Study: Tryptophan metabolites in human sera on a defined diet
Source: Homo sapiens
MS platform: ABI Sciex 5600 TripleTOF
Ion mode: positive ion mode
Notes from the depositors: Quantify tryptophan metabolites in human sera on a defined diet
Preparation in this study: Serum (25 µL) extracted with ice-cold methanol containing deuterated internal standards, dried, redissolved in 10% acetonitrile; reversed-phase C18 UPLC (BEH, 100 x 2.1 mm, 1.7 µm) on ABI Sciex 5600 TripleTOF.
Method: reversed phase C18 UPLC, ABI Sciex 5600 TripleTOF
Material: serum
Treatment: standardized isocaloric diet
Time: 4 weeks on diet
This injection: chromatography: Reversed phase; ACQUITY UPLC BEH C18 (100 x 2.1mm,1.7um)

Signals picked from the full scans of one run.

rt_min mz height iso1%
3.95 192.948 7.2e1 -
3.95 70.070 5.2e1 -
3.99 114.101 6.9e2 -
3.99 236.970 3.6e2 -
3.99 158.097 2.8e2 -
3.99 383.340 1.7e2 -
3.99 198.135 1.7e2 -
3.99 211.168 1.5e2 -
3.99 167.102 1.5e2 -
3.99 97.961 1.4e2 -
3.99 223.090 1.4e2 -
3.99 167.089 1.1e2 -
3.99 225.935 1.1e2 -
3.99 154.100 1.1e2 -
3.99 128.080 1.1e2 -
3.99 161.986 9.2e1 -
3.99 180.083 7.4e1 -
3.99 185.946 6.9e1 -
4.03 263.170 7.9e2 -
4.03 221.176 1.3e2 -
4.03 355.152 1.2e2 -
4.03 367.344 1.0e2 -
4.03 213.946 8.7e1 -
4.03 190.129 5.7e1 -
4.03 234.972 5.5e1 -
4.07 118.097 4.9e2 -
4.07 245.128 2.1e2 -
4.07 170.134 1.1e2 -
4.07 125.073 9.9e1 -
4.07 175.129 9.6e1 -
4.07 223.932 9.3e1 -
4.07 153.070 8.8e1 -
4.07 186.131 8.3e1 -
4.07 132.016 7.2e1 -
4.07 281.088 5.9e1 -
4.10 95.093 5.9e2 -
4.10 138.068 5.6e2 -
4.10 141.105 4.7e2 -
4.10 137.073 3.8e2 -
4.10 105.079 3.8e2 -
4.10 124.096 3.7e2 -
4.10 166.103 2.1e2 -
4.10 79.059 1.5e2 -
4.10 155.121 9.9e1 -
4.10 155.018 9.3e1 -
4.10 134.082 7.6e1 -
4.10 212.905 6.3e1 -
4.14 173.098 8.9e2 -
4.14 285.063 3.1e2 -
4.14 87.050 1.7e2 -
4.14 171.167 1.2e2 -
4.14 215.113 6.2e1 -
4.18 157.101 1.1e2 -
4.18 215.995 6.7e1 -
4.18 322.910 6.4e1 -
4.18 149.074 5.9e1 -
4.22 123.092 3.6e2 -
4.22 137.109 1.8e2 -
4.22 101.949 1.6e2 -
4.22 155.987 9.6e1 -
4.22 139.053 8.4e1 -
4.26 101.069 1.4e2 -
4.26 154.105 1.2e2 -
4.30 213.097 7.1e2 -
4.30 211.116 7.0e2 -
4.30 153.106 6.1e2 -
4.30 391.333 5.3e2 14
4.30 236.966 5.0e2 -
4.30 190.954 4.3e2 -
4.30 275.919 3.6e2 -
4.30 258.126 3.5e2 -
4.30 234.008 3.3e2 -
4.30 225.282 3.2e2 -
4.30 241.280 3.2e2 -
4.30 135.093 3.1e2 -
4.30 126.972 3.0e2 -
4.30 465.502 2.8e2 -
4.30 259.137 2.8e2 -
4.30 194.139 2.7e2 -
4.30 101.972 2.4e2 -
4.30 327.115 2.4e2 -
4.30 219.086 2.2e2 -
4.30 193.940 2.2e2 -
4.30 279.192 1.9e2 -
4.30 186.133 1.8e2 -
4.30 303.921 1.7e2 -
4.30 98.069 1.6e2 -
4.30 351.347 1.6e2 -
4.30 112.085 1.6e2 -
4.30 94.073 1.5e2 -
4.30 118.949 1.3e2 -
4.30 218.952 1.3e2 -
4.30 93.077 1.2e2 -
4.30 201.094 1.1e2 -
4.30 184.118 1.0e2 -
4.30 167.123 1.0e2 -
4.30 129.983 8.8e1 -
4.30 281.082 7.8e1 -
4.30 119.968 7.7e1 -
4.30 148.946 7.6e1 -
4.30 121.076 7.3e1 -
4.30 146.097 7.0e1 -
4.30 148.109 6.6e1 -
4.30 138.001 6.4e1 -
4.33 139.088 8.7e2 -
4.33 128.119 6.0e2 -
4.33 111.090 2.6e2 -
4.33 174.131 2.1e2 -
4.33 163.092 9.0e1 -
4.33 115.097 8.3e1 -
4.33 188.077 7.1e1 -
4.33 70.070 5.2e1 -
4.33 164.091 5.2e1 -
4.37 155.097 2.5e2 -
4.37 97.962 2.0e2 -
4.37 188.088 1.8e2 -
4.37 239.118 1.5e2 -
4.37 241.910 1.1e2 -
4.37 75.951 1.0e2 -
4.37 104.965 8.1e1 -
4.37 148.950 7.2e1 -
4.41 160.149 7.1e2 -
4.41 142.980 2.2e2 -
4.41 126.066 2.2e2 -
4.41 201.031 1.3e2 -
4.41 102.021 7.9e1 -
4.41 82.020 6.7e1 -
4.45 194.102 7.1e2 -
4.45 258.916 3.0e2 -
4.45 139.022 2.5e2 -
4.45 225.984 2.3e2 -
4.45 152.087 2.2e2 -
4.45 90.954 2.2e2 -
4.45 355.151 2.1e2 -
4.45 209.143 1.9e2 -
4.45 110.019 1.9e2 -
4.45 177.071 1.8e2 -
4.45 200.151 1.7e2 -
4.45 102.962 1.7e2 -
4.45 301.182 1.5e2 -
4.45 383.345 1.5e2 -
4.45 221.106 1.5e2 -
4.45 162.013 1.4e2 -
4.45 104.079 1.3e2 -
4.45 213.911 1.2e2 -
4.45 191.127 1.2e2 -
4.45 103.965 1.1e2 -
4.45 171.117 8.8e1 -
4.45 185.005 7.6e1 -
4.49 137.109 3.6e2 -
4.49 155.122 2.8e2 -
4.49 119.098 1.4e2 -
4.49 167.087 9.8e1 -
4.53 182.135 8.0e2 -
4.53 125.107 3.3e2 -
4.53 151.937 8.1e1 -
4.53 142.102 7.1e1 -
4.53 161.114 5.4e1 -
4.56 180.119 1.9e2 -
4.56 113.045 1.0e2 -
4.60 171.166 2.8e2 -
4.60 225.937 7.5e1 -
4.60 135.939 7.3e1 -
4.64 172.115 1.6e2 -
4.64 235.125 6.4e1 -
4.68 144.116 1.1e3 -
4.68 253.135 1.1e3 -
4.68 153.107 1.1e3 -
4.68 213.135 9.3e2 -
4.68 171.119 8.0e2 -
4.68 195.123 7.9e2 -
4.68 177.109 4.5e2 -
4.68 175.137 4.1e2 -
4.68 116.118 2.9e2 -
4.68 279.128 2.8e2 -
4.68 193.107 2.3e2 -
4.68 371.363 2.1e2 -
4.68 98.105 2.0e2 -
4.68 107.095 1.8e2 -
4.68 210.950 1.6e2 -
4.68 135.093 1.5e2 -
4.68 163.128 8.5e1 -
4.68 160.980 8.3e1 -
4.68 133.041 7.7e1 -
4.68 174.097 6.6e1 -
4.68 131.963 5.7e1 -
4.72 125.119 6.4e2 -
4.72 71.934 3.6e2 -
4.72 73.950 1.9e2 -
4.72 200.094 1.1e2 -
4.72 151.126 1.1e2 -
4.72 154.983 7.7e1 -
4.72 84.952 6.0e1 -
4.76 194.136 5.2e2 -
4.76 203.073 3.6e2 -
4.76 245.164 3.4e2 -
4.76 191.957 2.1e2 -
4.76 85.035 2.0e2 -
4.76 134.073 1.9e2 -
4.76 185.112 1.8e2 -
